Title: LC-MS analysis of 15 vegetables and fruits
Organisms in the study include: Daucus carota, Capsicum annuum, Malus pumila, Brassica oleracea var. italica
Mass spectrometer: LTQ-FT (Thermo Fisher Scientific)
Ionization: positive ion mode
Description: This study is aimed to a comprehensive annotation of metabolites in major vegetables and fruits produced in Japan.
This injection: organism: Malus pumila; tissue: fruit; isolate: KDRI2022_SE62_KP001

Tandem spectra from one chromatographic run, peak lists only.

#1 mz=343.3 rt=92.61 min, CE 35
peak_mz: [325.2,307.2,301.1,249.2,123.0,108.9]
rel: [999,44,59,55,80,48]

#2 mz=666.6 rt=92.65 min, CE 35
peak_mz: [648.4,631.7,620.6,617.4,606.5,604.5,591.9,493.1,469.2,367.4]
rel: [999,156,173,160,534,138,161,226,146,175]

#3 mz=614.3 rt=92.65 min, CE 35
peak_mz: [597.3,596.4,595.4,579.2,572.2,555.9,547.4,513.3,482.6,305.3]
rel: [532,999,764,274,882,399,254,249,254,232]

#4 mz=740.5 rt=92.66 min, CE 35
peak_mz: [599.6,598.4]
rel: [999,220]

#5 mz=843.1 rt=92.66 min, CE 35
peak_mz: [824.5,808.6,788.3,744.1,690.3,655.6,621.5,568.5,505.5,448.5]
rel: [999,293,283,329,296,290,401,477,298,366]

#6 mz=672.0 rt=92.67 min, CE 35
peak_mz: [654.1,653.3,636.4,625.4,585.1,583.4,567.2,481.4,465.3,369.3]
rel: [215,999,128,183,90,120,208,123,124,113]

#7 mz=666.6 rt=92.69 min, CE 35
peak_mz: [648.9,648.1,635.4,631.3,630.2,606.6,595.5,547.5,451.0,329.0]
rel: [999,605,368,388,788,475,406,353,322,243]

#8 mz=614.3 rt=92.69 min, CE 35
peak_mz: [597.5,596.6,595.9,587.0,578.1,572.2,554.3,538.1,398.4,307.3]
rel: [550,624,999,359,294,877,345,279,286,341]

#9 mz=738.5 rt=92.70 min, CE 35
peak_mz: [720.5,719.9,597.6,596.9]
rel: [41,41,999,60]

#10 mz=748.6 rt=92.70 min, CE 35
peak_mz: [730.7,729.8,716.3,713.1,712.3,687.5,674.1,659.5,616.5,444.5]
rel: [318,999,305,908,386,314,381,325,316,342]

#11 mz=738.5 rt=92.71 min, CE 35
peak_mz: [599.6,598.5,597.4]
rel: [999,264,52]

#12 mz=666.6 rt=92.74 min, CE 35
peak_mz: [657.4,649.4,648.5,630.3,620.0,593.7,567.1,494.4,367.0,307.2]
rel: [253,588,999,314,355,391,270,292,316,395]

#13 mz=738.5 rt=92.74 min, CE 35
peak_mz: [599.5,598.4]
rel: [999,311]

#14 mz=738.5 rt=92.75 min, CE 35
peak_mz: [597.5]
rel: [999]

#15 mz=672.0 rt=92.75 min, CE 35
peak_mz: [654.6,653.4,636.4,627.7,626.8,626.1,613.3,583.1,567.3,483.2]
rel: [150,999,122,137,155,171,118,153,228,147]

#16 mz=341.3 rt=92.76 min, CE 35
peak_mz: [323.3,305.3,173.1,121.0]
rel: [999,61,73,45]

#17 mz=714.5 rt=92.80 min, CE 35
peak_mz: [573.5]
rel: [999]

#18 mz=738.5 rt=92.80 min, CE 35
peak_mz: [720.5,597.6]
rel: [46,999]

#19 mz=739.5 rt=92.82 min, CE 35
peak_mz: [721.5,720.8,598.5,597.5]
rel: [47,49,736,999]

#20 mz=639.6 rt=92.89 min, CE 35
peak_mz: [621.7,621.0,611.5,593.3,551.2,406.9,389.3,387.1,371.2,323.5]
rel: [999,340,255,121,197,588,901,332,527,123]

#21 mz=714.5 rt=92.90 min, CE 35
peak_mz: [573.4]
rel: [999]

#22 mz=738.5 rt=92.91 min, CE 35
peak_mz: [597.5]
rel: [999]

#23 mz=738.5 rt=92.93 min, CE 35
peak_mz: [597.5]
rel: [999]

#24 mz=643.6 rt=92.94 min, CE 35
peak_mz: [625.3,608.0,607.1,597.3,590.5,583.1,497.4,377.4,336.4,335.5]
rel: [999,284,262,309,189,198,183,180,360,553]

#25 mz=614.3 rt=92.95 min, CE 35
peak_mz: [597.0,595.9,582.3,572.3,554.6,543.5,429.3,307.3,306.0,305.2]
rel: [799,999,367,515,276,271,256,352,316,278]

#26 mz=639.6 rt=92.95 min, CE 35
peak_mz: [621.4,611.5,579.4,406.4,390.6,389.3,387.2,371.3,369.2,345.3]
rel: [999,238,123,337,109,585,190,150,166,137]

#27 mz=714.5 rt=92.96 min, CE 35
peak_mz: [696.4,573.5]
rel: [101,999]

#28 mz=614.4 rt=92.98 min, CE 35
peak_mz: [596.6,595.9,581.5,578.0,573.0,571.9,568.3,565.2,415.3,305.3]
rel: [703,999,169,283,418,395,273,217,251,219]

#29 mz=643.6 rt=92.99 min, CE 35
peak_mz: [643.4,625.4,609.3,601.1,583.5,579.6,464.1,415.4,397.3,335.6]
rel: [330,999,178,347,286,357,242,189,223,242]

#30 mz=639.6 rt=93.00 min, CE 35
peak_mz: [621.4,611.4,593.4,551.6,519.3,406.7,389.2,387.1,371.2,369.2]
rel: [999,243,69,80,63,436,419,213,246,114]

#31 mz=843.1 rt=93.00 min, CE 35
peak_mz: [825.7,785.2,754.7,637.5,539.1,535.8,449.1,447.1,433.9,356.3]
rel: [555,678,539,463,623,777,719,999,565,496]

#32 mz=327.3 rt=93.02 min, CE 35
peak_mz: [310.2,309.4,292.2,282.2,250.2,228.0,214.2]
rel: [999,137,42,48,66,43,43]

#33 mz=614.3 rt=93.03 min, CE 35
peak_mz: [596.8,595.6,592.6,578.7,573.3,572.4,565.2,352.3,337.3,297.3]
rel: [999,510,140,516,191,553,236,204,325,193]

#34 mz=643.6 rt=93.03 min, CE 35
peak_mz: [625.4,611.3,607.4,602.6,585.6,435.4,425.4,341.2,336.3,335.5]
rel: [999,179,164,222,323,317,194,162,284,190]

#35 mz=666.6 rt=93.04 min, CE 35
peak_mz: [652.9,650.5,649.5,635.3,631.2,593.4,551.4,535.6,461.4,295.1]
rel: [93,147,999,129,171,273,125,96,147,111]

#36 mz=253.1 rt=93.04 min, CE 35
peak_mz: [253.1,238.2,235.0,225.2,217.2,207.2,197.1,195.2,167.0,150.9]
rel: [570,188,657,149,133,110,171,140,110,999]

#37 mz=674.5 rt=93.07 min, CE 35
peak_mz: [656.8,655.7,642.3,640.1,639.2,638.1,600.4,582.1,486.3,438.1]
rel: [721,999,264,314,399,179,259,174,300,211]

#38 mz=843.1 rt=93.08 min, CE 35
peak_mz: [825.2,810.9,806.1,784.1,783.5,768.6,690.0,484.1,383.3,295.4]
rel: [593,894,999,659,676,563,810,535,563,582]

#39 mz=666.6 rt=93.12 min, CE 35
peak_mz: [649.3,648.4,634.0,625.0,610.2,608.4,504.4,337.2,334.8,285.0]
rel: [879,999,415,538,508,415,781,829,524,460]

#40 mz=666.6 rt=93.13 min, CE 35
peak_mz: [649.5,631.5,613.6,579.3,500.1,491.3,481.4,469.7,359.3,325.1]
rel: [999,190,159,145,138,143,156,204,224,161]

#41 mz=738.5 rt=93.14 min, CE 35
peak_mz: [721.1,598.6,597.5]
rel: [49,638,999]

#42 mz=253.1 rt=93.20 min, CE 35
peak_mz: [253.1,238.2,235.1,225.1,217.1,211.2,207.0,151.0,128.9,103.0]
rel: [586,175,352,115,72,89,87,999,82,60]

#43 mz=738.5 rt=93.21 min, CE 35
peak_mz: [599.6,598.5]
rel: [999,502]

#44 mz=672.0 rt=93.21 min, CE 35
peak_mz: [655.5,654.6,653.5,601.4,583.4,567.3,558.3,553.1,551.4,337.0]
rel: [72,164,999,199,92,147,116,71,79,73]

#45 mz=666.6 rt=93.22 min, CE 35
peak_mz: [649.5,648.8,622.4,621.4,605.2,593.4,590.8,549.3,479.4,337.2]
rel: [999,284,141,140,135,126,155,297,227,215]

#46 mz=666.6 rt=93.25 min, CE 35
peak_mz: [649.4,648.4,620.7,610.3,606.9,493.3,337.2,336.5,312.4,294.0]
rel: [300,999,202,141,139,172,137,122,118,173]

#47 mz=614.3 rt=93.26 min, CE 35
peak_mz: [597.3,596.5,579.3,573.2,572.4,568.5,423.4,393.1,307.4,227.2]
rel: [861,759,327,556,353,320,348,331,491,999]

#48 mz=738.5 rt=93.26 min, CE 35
peak_mz: [599.6,598.6,598.0]
rel: [999,484,62]

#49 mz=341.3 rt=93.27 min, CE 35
peak_mz: [323.3,305.3,295.2,247.2,173.0,169.0]
rel: [999,63,55,63,86,53]

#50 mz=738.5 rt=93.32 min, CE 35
peak_mz: [597.5]
rel: [999]

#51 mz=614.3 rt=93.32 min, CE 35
peak_mz: [597.6,596.9,595.7,578.6,572.3,567.9,357.2,352.2,307.4,227.2]
rel: [402,999,311,227,694,272,260,319,211,783]

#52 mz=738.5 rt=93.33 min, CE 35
peak_mz: [599.5,598.5]
rel: [999,481]

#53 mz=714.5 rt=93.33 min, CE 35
peak_mz: [696.7,573.6]
rel: [53,999]

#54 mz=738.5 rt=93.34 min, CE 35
peak_mz: [598.5,597.5]
rel: [457,999]

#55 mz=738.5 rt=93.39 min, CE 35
peak_mz: [597.5]
rel: [999]

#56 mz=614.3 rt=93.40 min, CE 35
peak_mz: [597.3,596.3,595.3,578.6,573.4,571.9,547.5,532.4,227.2,192.9]
rel: [763,461,255,249,180,151,117,125,999,149]

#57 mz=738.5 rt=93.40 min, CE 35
peak_mz: [599.5,598.5,597.9]
rel: [999,506,79]

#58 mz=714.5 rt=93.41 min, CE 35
peak_mz: [695.7,573.5]
rel: [53,999]

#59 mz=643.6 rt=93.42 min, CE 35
peak_mz: [643.9,626.5,625.4,601.5,583.5,582.6,557.1,451.4,356.0,335.6]
rel: [229,244,999,204,278,226,256,266,211,443]

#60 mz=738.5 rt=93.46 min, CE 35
peak_mz: [597.5]
rel: [999]
